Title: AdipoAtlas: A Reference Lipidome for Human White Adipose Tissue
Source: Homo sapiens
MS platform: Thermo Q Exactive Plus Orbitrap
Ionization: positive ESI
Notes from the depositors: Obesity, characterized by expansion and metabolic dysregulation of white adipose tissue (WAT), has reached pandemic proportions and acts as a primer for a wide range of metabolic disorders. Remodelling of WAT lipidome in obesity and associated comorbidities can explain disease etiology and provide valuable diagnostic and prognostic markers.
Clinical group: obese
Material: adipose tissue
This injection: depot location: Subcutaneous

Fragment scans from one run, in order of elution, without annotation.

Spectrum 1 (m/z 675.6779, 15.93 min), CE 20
WEAK (<10%): m/z 57.034, 91.002, 117.017, 416.311
MEDIUM (10-50%): m/z 55.019, 115.076, 115.087, 117.091, 144.020, 146.015, 163.022, 175.133, 233.175, 379.333, 397.342
STRONG (>50%): m/z 59.050, 143.016, 145.012

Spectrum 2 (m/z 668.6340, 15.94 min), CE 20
MEDIUM (10-50%): m/z 57.034, 60.053, 76.043, 87.045, 115.076, 175.133, 199.133, 215.127, 233.174, 242.209, 274.805, 283.261, 311.294, 347.892, 361.321, 369.299
STRONG (>50%): m/z 59.050, 117.091

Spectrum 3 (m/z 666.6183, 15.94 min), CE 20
WEAK (<10%): m/z 57.034, 87.045, 89.060, 118.095, 133.086, 291.216, 497.272
MEDIUM (10-50%): m/z 99.081, 115.076, 175.133, 233.175, 498.276, 553.332, 554.338, 609.396, 610.400
STRONG (>50%): m/z 59.050, 117.091

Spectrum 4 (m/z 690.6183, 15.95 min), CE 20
WEAK (<10%): m/z 157.122
MEDIUM (10-50%): m/z 57.034, 71.064, 73.029, 87.045, 115.076, 117.091, 129.102, 130.106, 171.138, 175.133, 233.174, 411.358, 412.362
STRONG (>50%): m/z 59.050, 71.069, 393.347, 394.351

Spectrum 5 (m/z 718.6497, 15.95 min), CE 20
WEAK (<10%): m/z 87.045, 99.081, 108.086, 133.086, 137.107, 157.123, 184.073, 234.176, 291.216, 349.258
MEDIUM (10-50%): m/z 57.034, 101.097, 115.076, 175.133, 233.175, 577.519
STRONG (>50%): m/z 59.050, 117.091

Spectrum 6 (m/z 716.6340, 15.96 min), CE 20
WEAK (<10%): m/z 57.034, 60.057, 87.045, 456.761, 464.068, 503.305, 560.833
MEDIUM (10-50%): m/z 73.029, 89.060, 115.076, 117.091, 133.086, 175.133, 177.112, 233.174, 575.503
STRONG (>50%): m/z 59.050, 101.060

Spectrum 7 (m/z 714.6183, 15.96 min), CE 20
MEDIUM (10-50%): m/z 52.934, 60.082, 99.081, 101.060, 115.076, 133.087, 175.133, 233.176, 252.994, 283.262, 400.283, 441.322, 551.504, 570.215, 622.458
STRONG (>50%): m/z 59.050, 60.057, 117.091

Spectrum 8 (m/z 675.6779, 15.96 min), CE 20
WEAK (<10%): m/z 57.034, 99.081, 101.096, 118.095
MEDIUM (10-50%): m/z 55.019, 115.076, 115.087, 117.018, 144.020, 146.015, 175.133, 233.174, 379.331, 397.344
STRONG (>50%): m/z 59.050, 117.091, 143.016, 145.012

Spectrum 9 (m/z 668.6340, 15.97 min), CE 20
MEDIUM (10-50%): m/z 57.034, 87.045, 115.076, 158.864, 175.133, 215.128, 233.175, 432.192, 517.673
STRONG (>50%): m/z 59.050, 117.091, 199.134

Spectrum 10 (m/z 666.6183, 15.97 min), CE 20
WEAK (<10%): m/z 57.034, 87.045, 101.097, 115.076, 234.178, 291.216, 311.293, 326.172
MEDIUM (10-50%): m/z 175.133, 233.174, 497.272, 498.276, 553.336, 609.398
STRONG (>50%): m/z 59.050, 117.091, 554.340, 610.401

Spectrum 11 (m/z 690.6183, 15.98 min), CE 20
WEAK (<10%): m/z 101.097, 108.086, 171.138, 376.338, 690.617
MEDIUM (10-50%): m/z 87.045, 89.061, 99.081, 115.076, 175.133, 233.175, 411.358, 412.361
STRONG (>50%): m/z 59.050, 117.091, 129.102, 393.348, 394.350

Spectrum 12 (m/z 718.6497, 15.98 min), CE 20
WEAK (<10%): m/z 71.064, 99.081, 118.094, 157.122, 166.128, 184.074
MEDIUM (10-50%): m/z 57.034, 71.069, 87.045, 101.096, 108.086, 115.076, 117.091, 175.133, 233.175, 291.217, 577.520
STRONG (>50%): m/z 59.050
